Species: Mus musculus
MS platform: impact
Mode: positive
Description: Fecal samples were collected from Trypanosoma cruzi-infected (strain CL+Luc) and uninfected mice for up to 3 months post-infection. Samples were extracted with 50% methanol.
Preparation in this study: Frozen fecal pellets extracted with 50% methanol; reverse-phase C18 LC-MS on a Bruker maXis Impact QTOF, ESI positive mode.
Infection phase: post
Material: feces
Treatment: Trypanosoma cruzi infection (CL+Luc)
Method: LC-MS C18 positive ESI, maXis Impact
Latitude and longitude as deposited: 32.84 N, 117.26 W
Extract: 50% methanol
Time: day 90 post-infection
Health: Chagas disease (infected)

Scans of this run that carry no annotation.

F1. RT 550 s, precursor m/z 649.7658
649.766:999 447.295:118 117.097:112 389.253:96 505.335:91 175.137:88 133.092:80 99.088:70 625.380:68 647.073:68 647.416:61 563.375:52 621.417:52 331.211:51 87.051:46 646.747:45 233.181:45 89.067:44

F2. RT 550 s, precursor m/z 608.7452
389.254:999 505.337:983 175.138:968 563.374:946 117.098:852 447.297:830 605.735:768 605.402:719 606.392:627 103.047:528 449.241:526 233.180:460 468.290:422 606.078:385 157.110:370 606.893:361 313.201:357 487.327:352

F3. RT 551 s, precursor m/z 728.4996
728.500:999 117.097:77 447.296:76 389.254:72 505.336:71 563.378:66 621.420:47 175.139:47 679.463:38 157.128:33 186.129:31 233.179:29 99.087:26 331.214:23 371.243:22 448.298:21 313.202:20 506.339:20

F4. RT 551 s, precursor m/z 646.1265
117.098:999 644.421:942 644.085:893 447.291:662 563.382:590 505.339:494 389.255:479 175.138:478 643.412:434 393.214:412 233.179:396 625.381:394 621.414:352 133.093:350 115.081:336 157.129:326 87.051:325 331.215:318

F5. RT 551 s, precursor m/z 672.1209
669.434:999 669.934:795 669.096:509 649.767:431 670.435:405 117.097:399 649.434:399 668.765:355 175.138:349 115.082:220 505.339:220 447.293:215 103.046:214 87.053:213 650.098:200 89.068:195 157.127:180 99.087:173

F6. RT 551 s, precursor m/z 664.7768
664.774:999 447.298:275 117.097:210 505.339:187 563.378:177 389.253:167 621.422:127 175.137:124 313.203:109 99.088:101 662.742:97 433.258:96 662.401:96 611.363:91 549.346:86 133.092:80 177.117:75 609.756:73

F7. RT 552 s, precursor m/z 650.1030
650.099:999 117.097:221 505.337:214 447.298:176 389.256:175 621.418:132 563.381:129 175.139:117 99.087:109 625.380:102 157.129:97 393.213:95 498.314:92 648.058:92 648.433:90 313.202:83 448.303:81 469.293:78

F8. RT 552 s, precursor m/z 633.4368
117.098:999 505.331:838 389.252:756 447.289:751 563.376:718 175.138:702 133.092:603 621.417:553 630.080:539 87.051:446 631.905:409 115.081:397 349.186:380 99.085:372 630.415:346 331.210:318 89.067:315 476.300:310

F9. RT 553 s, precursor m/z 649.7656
649.765:999 117.098:171 389.252:136 447.295:125 505.333:107 175.138:102 563.379:98 393.210:80 621.419:74 506.339:68 469.289:66 157.128:58 625.381:56 331.212:55 133.093:48 648.063:46 99.088:45 451.254:44

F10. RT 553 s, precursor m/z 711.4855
117.097:999 708.465:997 175.138:907 99.087:626 708.130:623 133.091:569 115.081:560 177.117:479 157.127:430 89.066:430 707.796:403 709.136:390 653.436:387 447.287:324 233.182:321 708.795:319 653.773:310 188.107:304

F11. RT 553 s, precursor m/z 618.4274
117.097:999 447.294:859 389.252:755 175.138:711 615.402:634 505.334:625 615.739:583 133.094:542 157.128:453 479.288:409 563.375:405 177.117:366 313.200:365 87.051:355 537.325:352 419.262:350 425.263:347 233.180:344

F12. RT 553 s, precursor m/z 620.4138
620.412:999 117.097:139 447.296:110 505.337:96 389.252:75 175.139:74 133.092:68 157.128:63 99.086:55 563.379:54 617.393:53 595.371:52 313.202:52 233.180:52 157.111:49 115.082:46 371.241:43 177.116:40

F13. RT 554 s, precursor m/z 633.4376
447.294:999 505.335:886 389.254:790 117.097:775 630.413:640 563.375:617 630.083:592 175.138:544 133.092:541 621.421:429 233.179:420 581.353:358 177.117:352 115.081:328 99.088:312 630.749:310 313.201:306 331.213:302

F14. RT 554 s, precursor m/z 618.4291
117.097:999 447.296:880 505.338:783 389.252:754 175.138:697 133.092:511 615.406:504 331.215:496 615.742:488 563.379:473 363.201:443 595.370:423 454.289:407 305.161:331 233.178:330 615.069:321 89.067:318 99.087:316

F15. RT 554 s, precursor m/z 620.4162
620.414:999 447.295:138 389.254:99 117.097:93 505.335:92 563.377:78 175.139:63 595.366:52 617.393:49 133.091:49 89.067:47 454.283:45 483.306:44 331.212:42 396.243:40 363.201:39 512.328:36 421.243:35

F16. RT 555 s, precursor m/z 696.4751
117.097:999 693.450:966 133.092:834 175.138:746 693.799:679 694.125:573 233.179:519 89.068:491 177.118:460 667.424:408 693.118:396 447.290:365 99.087:360 144.083:354 87.052:345 115.081:339 157.128:330 389.247:328

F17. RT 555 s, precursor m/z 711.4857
708.129:999 117.097:843 133.092:634 175.139:628 708.469:546 99.087:534 115.081:497 157.129:473 707.793:465 447.293:428 177.119:420 708.798:418 505.333:402 389.250:350 87.052:324 233.180:302 653.418:290 621.421:272

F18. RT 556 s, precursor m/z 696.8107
117.097:999 133.092:595 175.138:568 693.453:554 89.067:486 157.127:451 177.117:414 505.329:378 115.080:339 99.088:310 693.786:308 563.373:294 391.235:287 447.293:286 694.123:262 679.465:243 389.253:236 693.115:233

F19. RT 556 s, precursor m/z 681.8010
679.450:999 117.097:939 679.115:891 678.776:828 175.138:665 133.092:611 99.086:435 115.082:412 233.180:404 447.293:387 177.118:384 157.128:347 463.291:331 389.252:310 609.382:306 679.781:278 667.426:277 678.424:272

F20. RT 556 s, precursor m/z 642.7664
640.412:999 640.916:657 639.744:635 447.293:487 639.415:487 620.411:426 389.256:425 620.749:412 103.045:372 621.417:364 175.138:360 117.096:359 563.376:344 87.051:277 640.079:274 89.066:270 620.081:264 99.088:258

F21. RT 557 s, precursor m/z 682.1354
117.097:999 679.455:773 679.112:746 175.138:695 133.092:692 678.779:641 157.127:531 89.067:523 447.289:513 99.088:487 115.082:481 563.377:393 87.052:380 593.388:371 477.301:368 505.335:365 680.461:345 233.179:336

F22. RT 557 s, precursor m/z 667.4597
664.435:999 117.096:526 175.139:498 664.105:437 664.775:425 133.092:381 87.050:356 99.087:346 447.292:311 157.128:306 177.116:299 665.103:284 477.307:269 419.265:259 233.181:256 389.254:236 665.423:225 391.227:218

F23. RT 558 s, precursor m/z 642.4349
640.413:999 639.421:842 117.098:656 505.338:651 175.139:578 640.910:564 639.757:562 389.256:471 447.295:393 640.090:385 621.416:366 233.180:360 620.415:344 133.090:330 157.128:330 432.261:316 609.347:299 115.082:289

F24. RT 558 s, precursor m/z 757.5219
757.522:999 117.097:103 447.295:97 505.334:87 389.254:86 175.138:80 563.378:77 621.421:73 737.504:50 186.130:50 679.460:44 233.179:43 157.111:39 99.088:35 157.125:34 313.202:29 115.082:26 448.299:25

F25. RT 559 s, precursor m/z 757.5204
757.520:999 447.294:95 505.335:86 117.097:83 175.138:71 389.253:70 563.377:68 621.418:66 679.461:55 186.129:47 737.500:43 233.179:40 157.127:34 99.086:31 331.211:31 313.202:28 157.109:27 564.377:26

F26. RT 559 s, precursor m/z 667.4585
664.438:999 117.097:974 133.092:933 175.138:803 87.051:668 505.325:599 447.293:471 115.081:448 664.776:432 389.252:426 233.178:420 99.088:413 177.117:375 664.108:353 621.417:350 665.436:347 89.067:345 563.373:307

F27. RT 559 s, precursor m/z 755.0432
117.097:999 175.138:746 447.295:681 389.253:675 505.337:669 563.378:519 621.418:476 233.179:423 679.461:381 737.503:352 751.818:343 157.127:302 186.130:301 99.087:260 115.081:238 157.111:220 506.339:211 331.212:206

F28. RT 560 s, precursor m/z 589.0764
447.294:999 505.336:825 389.253:731 563.377:579 439.282:468 391.236:410 565.359:408 331.210:396 117.097:366 449.276:355 586.066:313 175.137:306 448.297:285 313.203:275 468.301:275 89.065:274 177.116:249 586.382:239

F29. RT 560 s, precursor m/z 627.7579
117.097:999 175.139:786 624.747:777 625.081:644 447.292:612 389.254:603 563.378:594 505.336:537 625.413:414 313.202:389 99.086:368 605.407:362 623.371:358 115.081:342 371.245:338 391.200:332 605.728:328 331.212:324

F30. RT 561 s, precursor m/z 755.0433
117.097:999 175.138:896 447.296:838 505.336:720 621.418:675 563.378:638 389.253:574 233.179:476 157.127:435 679.461:435 737.504:422 186.129:333 331.213:319 115.082:274 99.087:261 313.202:238 751.822:236 564.383:228
